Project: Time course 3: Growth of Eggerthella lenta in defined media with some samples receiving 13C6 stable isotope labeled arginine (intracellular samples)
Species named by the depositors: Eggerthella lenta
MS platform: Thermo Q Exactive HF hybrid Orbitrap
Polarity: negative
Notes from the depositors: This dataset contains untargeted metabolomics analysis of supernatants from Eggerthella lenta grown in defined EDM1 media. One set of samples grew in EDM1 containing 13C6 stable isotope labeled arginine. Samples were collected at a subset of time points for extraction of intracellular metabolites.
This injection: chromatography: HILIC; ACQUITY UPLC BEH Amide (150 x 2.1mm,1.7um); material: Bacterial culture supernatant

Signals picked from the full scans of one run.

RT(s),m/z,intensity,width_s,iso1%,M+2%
400,134.923,4.6e4,4,-,-
400,199.794,2.4e5,8,-,-
400,232.854,2.2e5,3,-,-
400,129.019,2.1e5,3,-,-
400,98.025,2.0e5,4,-,-
400,158.863,1.8e5,3,-,-
400,73.030,1.8e5,3,-,-
400,129.056,1.8e5,5,-,-
400,176.039,1.6e5,4,-,-
400,215.877,1.5e5,7,-,-
400,99.009,1.5e5,3,-,-
400,174.077,1.4e5,6,-,-
400,131.054,1.1e5,4,-,-
400,257.897,1.1e5,7,-,-
400,68.996,9.5e4,2,-,-
400,131.035,8.3e4,2,-,-
400,119.054,8.2e4,4,-,-
400,165.056,7.6e4,8,-,-
400,191.817,7.4e4,9,-,-
400,133.051,7.4e4,3,-,-
400,142.973,7.4e4,6,-,-
400,138.890,5.2e4,3,-,-
400,259.896,4.6e4,6,-,-
400,137.873,4.5e4,6,-,-
401,133.067,1.9e5,6,-,-
401,283.817,1.9e5,11,-,-
401,177.837,1.5e5,3,-,-
401,178.834,1.4e5,5,-,-
401,301.863,1.4e5,3,-,-
401,255.896,1.3e5,3,-,-
401,234.851,1.3e5,3,-,-
401,257.894,1.2e5,3,-,-
401,184.007,1.1e5,3,-,-
401,178.051,9.4e4,5,-,-
401,88.004,9.3e4,5,-,-
401,198.594,8.8e4,11,-,-
401,63.957,8.3e4,6,-,-
401,223.840,8.0e4,4,-,-
401,172.098,7.1e4,10,-,-
401,64.955,5.3e4,5,-,-
401,199.787,5.3e4,12,-,-
401,214.880,5.0e4,10,-,-
401,164.035,4.3e4,4,-,-
402,170.848,2.2e5,5,-,-
402,255.749,1.3e5,5,-,-
402,199.854,1.2e5,7,-,-
402,287.811,7.8e4,5,-,-
402,140.879,6.6e4,6,-,-
402,64.955,4.9e4,4,-,-
402,184.877,4.8e4,5,-,-
402,210.834,4.0e4,5,-,-
402,200.604,3.7e4,4,-,-
403,221.030,9.1e4,4,-,-
403,132.946,8.4e4,6,-,-
403,197.026,7.5e4,10,-,-
403,96.960,4.1e4,5,-,-
403,186.866,3.3e4,4,-,-
404,118.051,2.2e5,16,-,-
404,111.020,2.0e5,29,-,-
404,184.869,2.0e5,6,-,-
404,265.851,2.0e5,3,-,-
404,267.848,1.5e5,2,-,-
404,146.939,1.3e5,8,-,-
404,208.837,1.1e5,6,-,-
404,138.882,8.6e4,6,-,-
404,205.894,8.4e4,3,-,-
404,201.855,7.3e4,5,-,-
404,223.900,5.2e4,3,-,-
404,112.999,4.4e4,7,-,-
404,131.035,4.3e4,11,-,-
404,145.070,4.7e4,4,-,-
404,169.834,4.7e4,10,-,-
404,230.967,3.2e4,6,-,-
404,109.029,2.8e4,13,-,-
405,216.854,2.4e5,4,-,-
406,179.841,1.9e5,7,-,-
406,181.838,1.9e5,7,-,-
406,165.844,1.8e5,3,-,-
406,206.840,1.2e5,6,-,-
406,279.767,9.0e4,3,-,-
406,277.770,7.0e4,3,-,-
406,183.835,6.0e4,6,-,-
406,118.926,6.0e4,9,-,-
406,121.905,2.2e5,8,-,-
406,211.831,2.1e5,4,-,-
406,164.898,1.4e5,8,-,-
406,197.791,1.3e5,5,-,-
406,114.934,9.6e4,7,-,-
406,68.996,7.9e4,6,-,-
406,120.908,7.7e4,8,-,-
406,129.867,5.5e4,3,-,-
406,126.881,4.7e4,3,-,-
407,142.929,2.5e5,3,-,-
407,102.932,1.8e5,5,-,-
407,174.926,1.4e5,3,-,-
407,104.035,4.4e4,11,-,-
408,117.919,1.6e5,4,-,-
408,246.994,1.2e5,3,-,-
408,165.023,5.0e4,3,-,-
408,371.006,1.9e5,3,14,-
